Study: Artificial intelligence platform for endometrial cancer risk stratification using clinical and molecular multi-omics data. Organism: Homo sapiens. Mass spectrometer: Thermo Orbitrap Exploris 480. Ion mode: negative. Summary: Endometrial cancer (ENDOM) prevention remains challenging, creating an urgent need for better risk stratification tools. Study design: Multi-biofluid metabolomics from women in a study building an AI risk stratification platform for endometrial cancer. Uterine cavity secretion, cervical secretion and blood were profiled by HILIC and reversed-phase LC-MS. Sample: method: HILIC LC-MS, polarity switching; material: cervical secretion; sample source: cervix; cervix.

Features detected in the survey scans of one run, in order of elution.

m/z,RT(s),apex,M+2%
909.564,168,1.9e6,-
153.869,168,1.8e6,-
244.096,168,1.8e6,30
125.929,168,1.6e6,-
291.160,168,1.3e6,-
329.191,168,1.3e6,-
911.577,168,9.8e5,-
195.811,168,9.0e5,-
854.502,168,7.6e5,-
704.559,168,7.1e5,-
507.273,168,6.1e5,-
196.843,168,5.8e5,-
82.729,168,4.4e5,-
672.498,168,4.4e5,-
756.472,168,4.2e5,-
926.424,168,4.1e5,-
198.840,168,4.0e5,-
391.065,168,3.9e5,-
802.510,168,3.8e5,-
345.060,168,3.7e5,-
910.450,168,3.7e5,-
761.535,168,2.7e5,-
215.002,168,2.6e5,-
157.863,168,2.3e5,-
122.025,168,2.3e5,-
766.513,169,1.3e6,82
110.025,169,1.2e6,-
200.057,169,8.0e5,-
308.187,169,5.8e5,-
475.247,169,4.3e5,-
227.104,169,3.6e5,-
758.488,169,3.6e5,-
238.039,169,3.5e5,-
226.012,169,3.0e5,-
531.076,169,2.9e5,-
818.591,169,2.2e6,-
98.025,169,2.1e6,-
714.508,169,1.8e6,-
329.234,169,1.5e6,-
844.607,169,6.6e5,-
